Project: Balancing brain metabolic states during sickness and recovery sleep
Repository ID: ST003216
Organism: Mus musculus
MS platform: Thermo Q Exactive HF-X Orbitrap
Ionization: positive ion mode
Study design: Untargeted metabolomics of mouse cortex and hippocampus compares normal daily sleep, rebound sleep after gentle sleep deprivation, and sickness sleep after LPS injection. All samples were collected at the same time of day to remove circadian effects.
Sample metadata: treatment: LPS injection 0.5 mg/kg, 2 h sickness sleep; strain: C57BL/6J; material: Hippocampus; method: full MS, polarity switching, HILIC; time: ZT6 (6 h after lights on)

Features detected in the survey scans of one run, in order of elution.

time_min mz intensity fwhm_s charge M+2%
8.56 504.1635 6.8e5 6 - -
8.58 283.1095 3.2e6 9 - -
8.58 261.6042 3.0e6 8 - -
8.58 393.0769 2.2e6 10 - -
8.58 469.1970 1.4e6 6 - -
8.58 689.5847 7.3e5 11 - -
8.58 344.0723 6.3e5 8 - -
8.60 515.2120 4.5e6 7 - -
8.60 98.9840 3.3e6 7 - -
8.60 127.0188 3.3e6 10 - -
8.60 256.9081 2.8e6 7 - -
8.60 240.0991 1.6e6 7 - -
8.60 125.6113 9.2e5 10 - -
8.60 166.0621 7.6e5 7 - -
8.60 126.4342 7.2e5 8 - -
8.61 336.0867 3.4e6 11 - -
8.61 259.3196 2.8e6 7 - -
8.67 230.0954 5.8e6 10 - -
8.67 215.0693 4.1e6 6 - -
8.67 94.0619 1.1e6 9 - -
8.71 132.5202 2.2e6 10 - -
8.71 91.0582 2.0e6 14 - -
8.73 87.0785 3.1e6 8 - -
8.74 264.1429 3.9e6 9 - -
8.76 349.0665 3.3e6 9 - -
8.76 115.0501 2.9e6 12 - -
8.76 72.0552 2.3e6 10 - -
8.76 87.0160 2.0e6 12 - -
8.76 65.7853 1.9e6 9 - -
8.76 65.7858 1.3e6 8 - -
8.78 87.0786 3.5e6 6 - -
8.80 132.5188 5.7e6 16 - -
8.80 131.6364 5.5e6 16 - -
8.80 87.0168 1.6e6 12 - -
8.80 238.9514 8.5e5 25 - -
8.82 695.1318 4.6e6 9 - -
8.82 343.1638 4.4e6 16 - -
8.82 131.6349 2.1e6 16 - -
8.82 348.0171 1.2e6 11 - -
8.84 136.0215 1.9e6 440 - -
8.86 426.0467 1.2e6 6 - -
8.87 261.1439 3.2e6 8 - -
8.87 112.9996 2.5e6 8 - -
8.87 655.1531 1.9e6 4 - -
8.87 255.1446 1.9e6 9 - -
8.89 110.0269 3.9e6 7 - -
8.89 143.1066 9.4e5 10 - -
8.91 290.0798 1.1e6 9 - -
8.91 259.1131 1.0e6 8 - -
8.91 304.1134 8.4e5 4 - -
8.93 309.0885 4.6e6 7 - -
8.93 77.0212 4.4e6 10 - -
8.93 233.0587 4.1e6 10 - -
8.93 77.0219 3.4e6 9 - -
8.93 189.1231 2.6e6 8 - -
8.93 147.0852 2.6e6 11 - -
8.93 162.0217 2.5e6 9 - -
8.93 120.0654 2.2e6 9 - -
8.93 428.0358 2.0e6 9 - -
8.93 100.0214 1.5e6 8 - -
8.93 76.0213 7.5e5 7 - -
8.93 215.1639 6.0e5 6 - -
8.95 291.0639 2.5e6 9 - -
8.95 524.0570 1.7e6 8 - -
8.95 142.0320 1.5e6 9 - -
8.95 245.0586 1.4e6 12 - -
8.95 519.1780 9.8e5 10 - -
8.95 73.7890 9.7e5 7 - -
8.95 77.2721 5.4e5 7 - -
8.95 83.1396 5.0e5 4 - -
8.97 542.0673 5.0e6 10 - -
8.97 147.0828 3.1e6 11 - -
8.97 147.0704 2.7e6 9 - -
8.97 308.0480 2.4e6 11 - -
8.97 308.0809 2.4e6 10 - -
8.97 247.1661 7.2e5 16 - -
8.97 115.0752 6.7e5 6 - -
8.99 147.0660 3.2e6 11 - -
8.99 170.0922 2.2e6 18 - -
8.99 616.1771 1.8e6 11 - -
8.99 107.0702 7.5e5 9 - -
8.99 85.0518 5.9e5 8 - -
8.99 116.1431 4.9e5 14 - -
8.99 116.0162 4.6e5 6 - -
9.02 330.0722 4.3e6 18 - -
9.02 147.5963 2.3e6 8 - -
9.02 146.5589 2.2e6 6 - -
9.02 358.1635 1.6e6 13 - -
9.02 454.1593 1.4e6 10 - -
9.02 102.0742 1.1e6 9 - -
9.02 130.4822 1.1e6 9 - -
9.02 129.6195 1.1e6 6 - -
9.02 537.1650 7.0e5 10 - -
9.02 473.1193 6.5e5 8 - -
9.02 75.0310 5.4e5 4 - -
9.04 130.0528 5.2e6 9 - -
9.04 130.0538 4.1e6 8 - -
9.04 85.0413 7.0e5 10 - -
9.06 147.0864 3.7e6 6 - -
9.06 147.0674 2.7e6 6 - -
9.06 84.0380 2.2e6 11 - -
9.06 112.0391 1.0e6 11 - -
9.08 133.0606 4.8e6 9 - -
9.08 169.0581 2.2e6 7 - -
9.08 425.0436 1.2e6 9 - -
9.08 210.1335 1.0e6 165 - -
9.08 346.0463 7.5e5 20 - -
9.08 238.9460 6.0e5 22 - -
9.08 73.0647 4.7e5 16 - -
9.10 69.0334 5.1e6 3 - -
9.10 360.1491 2.5e6 7 - -
9.10 85.0283 2.3e6 10 - -
9.10 293.1337 6.8e5 8 - -
9.10 136.0634 6.2e5 10 - -
9.12 105.0671 2.4e6 6 - -
9.12 131.0337 1.7e6 8 - -
9.12 190.1183 1.5e6 9 - -
9.12 89.0547 8.3e5 8 - -
9.12 148.5855 8.3e5 7 - -
9.12 147.5373 8.2e5 9 - -
9.12 87.0498 8.1e5 10 - -
9.13 170.0421 2.3e6 6 - -
9.13 367.1492 2.2e6 9 - -
9.13 490.1756 2.0e6 6 - -
9.13 295.1128 1.2e6 6 - -
9.13 251.1233 1.1e6 7 - -
9.13 365.1048 1.1e6 6 - -
9.13 86.0655 7.7e5 6 - -
9.15 148.0750 5.9e6 9 - -
9.15 82.0650 2.4e6 13 - -
9.15 266.1229 7.5e5 8 - -
9.17 80.0493 5.2e6 11 - -
9.17 68.0494 2.8e6 10 - -
9.17 207.1336 1.8e6 7 - -
9.17 464.1428 3.9e5 12 - -
9.19 315.1578 3.7e6 10 - -
9.19 128.0704 2.5e6 8 - -
9.19 102.1276 1.3e6 43 - -
9.19 103.7624 9.2e5 7 - -
9.19 104.3798 9.0e5 8 - -
9.19 429.0877 4.7e5 11 - -
9.19 148.0967 3.7e5 55 - -
9.21 90.0549 5.9e6 11 - -
9.21 256.0923 7.2e5 10 - -
9.21 184.8014 6.9e5 14 - -
9.21 212.0698 4.8e5 12 - -
9.23 184.0540 5.3e6 4 1 -
9.23 326.0214 3.3e6 8 - -
9.23 395.1606 1.3e6 9 - -
9.23 427.1054 1.2e6 7 - -
9.23 768.1207 7.2e5 10 - -
9.25 124.9997 5.2e6 11 - -
9.25 206.0550 1.9e6 10 - -
9.25 177.1062 9.3e5 4 - -
9.25 491.0768 8.3e5 4 - -
9.25 156.0419 6.1e5 8 - -
9.25 355.2836 5.7e5 45 - -
9.26 104.1068 7.2e5 16 - -
9.26 470.1432 6.6e5 9 - -
9.26 166.0974 5.7e5 113 - -
9.26 222.0288 4.6e5 9 - -
9.28 176.0732 5.3e6 7 - -
9.28 279.1181 5.3e6 7 1 -
9.28 74.0235 4.5e6 3 1 -
9.28 86.0963 2.7e6 12 - -
9.28 265.1026 1.0e6 6 - -
9.28 407.1145 7.8e5 4 - -
9.28 245.1128 6.4e5 10 - -
9.28 79.0211 5.4e5 10 - -
9.30 184.0770 5.5e6 13 - -
9.30 399.1285 2.7e6 7 - -
9.30 423.0739 1.8e6 6 - -
9.30 184.0827 1.0e6 12 - -
9.30 323.1078 6.7e5 6 - -
9.32 144.0654 2.8e6 8 - -
9.32 184.0877 1.1e6 12 - -
9.32 159.0417 1.1e6 8 - -
9.32 199.0404 7.3e5 10 - -
9.32 111.0552 7.3e5 10 - -
9.32 359.1207 6.6e5 6 - -
9.32 646.1736 6.2e5 6 - -
9.32 149.1172 5.4e5 12 - -
9.32 254.0186 5.0e5 8 - -
9.34 98.0235 4.8e6 7 - -
9.34 198.0523 2.6e6 9 - -
9.34 135.0416 1.8e6 10 - -
9.34 184.0809 1.6e6 19 - -
9.34 162.0580 1.3e6 10 - -
9.34 242.0591 9.7e5 8 - -
9.34 516.4251 8.0e5 96 - -
9.34 98.0599 7.1e5 6 - -
9.34 123.1167 6.4e5 11 - -
9.34 453.0999 5.8e5 8 - -
9.34 155.1065 5.2e5 16 - -
9.34 294.0398 5.0e5 9 - -
9.36 251.0869 6.0e6 8 1 -
9.36 351.1027 3.5e6 9 1 -
9.36 193.0818 1.7e6 8 - -
9.36 455.0637 1.5e6 8 - -
9.36 439.1041 1.2e6 9 - -
9.36 157.0607 1.0e6 9 - -
9.36 345.1052 9.7e5 7 - -
9.36 285.1044 9.5e5 6 - -
9.36 88.0458 8.3e5 8 - -
9.36 320.0362 8.0e5 10 - -
9.36 314.1028 5.2e5 8 - -
9.36 91.0492 4.9e5 8 - -
9.38 238.0447 4.0e6 10 - -
9.38 70.0287 4.0e6 11 - -
9.38 214.0109 2.3e6 11 - -
9.38 89.0425 2.2e6 11 - -
9.38 138.0581 1.8e6 9 - -
9.38 373.0845 1.3e6 11 - -
9.38 158.0409 1.1e6 6 - -
9.38 275.0521 9.5e5 10 - -
9.38 158.0500 8.4e5 8 - -
9.38 99.0075 5.0e5 11 - -
9.38 267.0819 4.0e5 7 - -
9.38 107.0468 3.5e5 7 - -
9.39 139.0551 5.8e6 9 - -
9.39 110.0569 5.2e6 10 - -
9.39 176.0607 5.2e6 11 - -
9.39 134.0572 4.4e6 11 - -
9.39 134.0476 3.3e6 11 - -
9.39 210.0871 2.4e6 8 - -
9.39 83.0602 1.8e6 11 - -
9.39 158.0612 1.5e6 8 - -
9.39 181.1082 1.3e6 7 - -
9.39 228.1107 9.7e5 7 - -
9.39 175.0713 7.8e5 9 - -
9.39 405.0197 6.7e5 6 - -
9.39 176.7364 6.6e5 12 - -
9.39 175.3779 5.9e5 9 - -
9.39 227.1410 5.6e5 6 - -
9.39 92.0463 4.2e5 8 - -
9.39 134.4971 4.0e5 4 - -
9.39 230.9906 3.7e5 12 - -
9.41 110.0712 6.2e6 8 - -
9.41 184.0792 3.0e6 18 - -
9.41 309.1286 1.0e6 8 - -
9.41 79.0429 7.6e5 10 - -
9.41 106.0523 5.6e5 6 - -
9.41 488.3939 5.1e5 97 - -
9.43 171.1126 4.2e6 36 1 -
9.43 168.0436 1.3e6 7 - -
9.43 114.0605 8.8e5 9 - -
9.43 252.1073 6.6e5 8 - -
9.43 544.4563 6.1e5 47 - -
9.43 119.0895 4.6e5 7 - -
9.43 249.0956 4.2e5 7 - -
9.43 125.0902 4.0e5 12 - -
9.43 381.1026 2.9e5 6 - -
9.45 176.0516 2.7e6 4 - -
9.45 212.0693 6.1e5 8 - -
9.45 150.0760 4.6e5 7 - -
9.47 184.0687 2.4e6 7 - -
9.47 325.1058 6.7e5 8 - -
9.47 212.0880 5.8e5 10 - -
9.47 340.0272 4.2e5 17 - -
9.47 476.1604 3.7e5 4 - -
9.47 288.1185 2.8e5 12 - -
9.49 384.1143 3.8e6 8 1 -
9.49 306.0579 2.6e6 7 - -
9.49 184.0692 1.7e6 4 - -
9.49 164.0916 1.3e6 8 - -
9.49 335.0633 7.7e5 10 - -
9.49 252.0725 3.8e5 8 - -
9.49 131.1178 3.4e5 71 - -
9.49 159.0650 3.1e5 37 - -
9.51 195.0028 1.5e6 9 - -
9.51 249.0631 1.4e6 13 - -
9.51 458.0798 1.0e6 7 - -
9.51 250.9978 8.6e5 8 - -
9.51 144.9821 8.1e5 135 - -
9.51 278.0631 7.9e5 8 - -
9.51 482.1973 6.9e5 8 - -
9.51 176.9614 6.6e5 12 - -
9.51 248.0527 3.9e5 6 - -
9.52 124.0868 3.4e6 49 - -
9.52 231.0973 2.8e6 10 1 -
9.52 140.0106 1.3e6 9 - -
9.52 302.0631 1.0e6 9 - -
9.52 190.0473 9.7e5 8 - -
9.52 284.0526 9.0e5 8 - -
9.52 345.0340 7.0e5 6 - -
9.52 207.1239 6.5e5 57 - -
9.52 116.1433 3.9e5 18 - -
9.52 171.0763 3.7e5 35 - -
9.52 430.0855 2.9e5 7 - -
9.52 519.0381 2.8e5 7 - -
9.54 212.0982 1.6e6 4 - -
9.54 497.0561 1.4e6 7 1 -
9.54 212.1022 6.4e5 9 - -
9.54 511.0958 5.8e5 10 - -
9.54 271.1032 5.4e5 18 - -
9.54 420.1621 3.8e5 11 - -
9.54 165.1134 3.5e5 58 - -
9.54 356.0866 3.2e5 6 - -
9.54 70.0651 3.0e5 9 - -
9.56 97.0284 3.6e6 6 1 -
9.56 205.0817 1.5e6 9 - -
9.56 113.0708 1.2e6 8 - -
9.56 245.5624 1.2e6 9 - -
9.56 378.0707 1.2e6 9 - -
9.56 212.1197 6.4e5 8 - -
9.56 360.1494 5.7e5 17 - -
9.56 263.0871 4.1e5 8 - -
9.56 113.0344 2.7e5 8 - -
9.58 649.0781 2.1e6 7 1 -
9.58 347.0244 1.8e6 10 - -
9.58 342.0691 1.1e6 9 - -
9.58 671.0598 6.0e5 8 - -
9.58 264.0392 5.8e5 9 - -
9.58 106.0862 5.3e5 32 - -
9.58 501.0062 5.1e5 9 - -
9.58 813.1491 5.1e5 7 - -
9.58 360.0602 5.0e5 9 - -
9.58 227.0659 3.2e5 7 - -
9.58 549.0804 2.8e5 7 - -
9.60 112.0505 1.3e6 9 - -
9.60 219.1741 4.5e5 84 - -
9.60 403.0198 3.5e5 8 - -
9.60 358.1213 2.9e5 8 - -
9.62 336.1395 2.1e6 8 1 -
9.62 184.0942 9.0e5 8 - -
9.62 212.0889 6.6e5 15 - -
9.62 884.1135 4.6e5 4 - -
9.62 114.0549 4.0e5 26 - -
9.62 129.1102 3.1e5 64 - -
9.62 542.0675 3.0e5 11 - -
9.64 218.1133 1.6e6 7 - -
9.64 345.0711 7.1e5 16 - -
9.64 212.1009 7.1e5 53 - -
9.64 213.0946 5.3e5 57 - -
9.64 119.0854 3.5e5 87 - -
9.66 156.0804 7.6e5 11 - -
9.66 156.0933 4.8e5 6 - -
9.66 251.0464 3.3e5 81 - -
9.67 224.1027 3.0e6 9 1 -
9.67 171.0052 2.2e6 8 - -
9.67 582.0599 1.3e6 8 1 -
9.67 188.0317 8.8e5 9 - -
9.67 157.0738 7.8e5 11 - -
9.67 93.0447 5.9e5 9 - -
9.67 179.1290 4.3e5 8 - -
9.67 112.0868 3.3e5 10 - -
9.67 638.0553 3.2e5 8 - -
9.69 121.0683 6.0e6 9 - -
9.69 112.5550 2.1e6 9 - -
9.69 260.0526 1.2e6 8 - -
9.69 242.1264 1.2e6 9 1 -
9.69 95.0603 9.1e5 10 - -
9.69 212.0891 6.7e5 12 - -
9.69 212.0701 6.4e5 20 - -
9.69 234.0768 5.7e5 17 - -
9.69 263.1111 5.4e5 9 - -
9.69 121.5699 5.1e5 9 - -
9.69 255.0641 3.8e5 11 - -
9.69 176.0664 3.4e5 8 - -
9.69 192.9872 3.3e5 7 - -
9.69 182.0560 3.1e5 10 - -
9.69 538.1614 2.7e5 84 - -
9.71 148.0603 4.2e6 13 - -
9.71 191.0660 1.5e6 8 - -
9.71 190.1072 1.3e6 98 - -
9.71 262.1029 1.3e6 18 1 -
9.71 848.2097 6.7e5 6 - -
9.71 452.2166 4.7e5 9 - -
9.71 238.0917 3.3e5 10 - -
9.73 204.0864 3.0e6 9 1 -
9.73 630.0698 9.1e5 8 - -
9.73 214.0989 6.9e5 75 - -
9.73 126.0218 6.4e5 4 - -
9.73 270.1001 4.9e5 9 - -
9.73 240.1420 4.1e5 108 - -
9.73 96.0443 3.9e5 8 - -
9.73 426.9908 3.3e5 7 - -
9.73 168.0653 3.0e5 9 - -
9.75 194.0844 5.7e6 58 - -
9.75 608.0878 5.2e6 8 1 4
9.75 277.1389 3.3e6 9 1 -
9.75 138.0548 2.6e6 8 1 -
9.75 118.0790 2.4e6 30 - -
9.75 125.0709 1.8e6 196 1 -
9.75 102.1276 1.5e6 58 - -
9.75 144.0654 9.8e5 9 - -
9.75 625.1143 7.3e5 8 - -
9.75 405.0086 5.4e5 8 - -
9.75 156.0917 4.4e5 10 - -
9.75 126.0548 4.3e5 12 - -
9.75 241.1582 3.4e5 8 - -
9.75 215.0941 3.3e5 52 - -
9.75 819.1229 2.8e5 6 - -
9.75 166.0708 2.7e5 9 - -
9.77 114.0661 3.7e6 3 1 -
9.77 249.0449 2.7e6 9 - -
9.77 186.0757 1.6e6 9 1 -
9.77 88.1120 1.1e6 101 - -
9.77 148.0715 7.9e5 8 - -
9.77 290.0198 5.7e5 7 - -
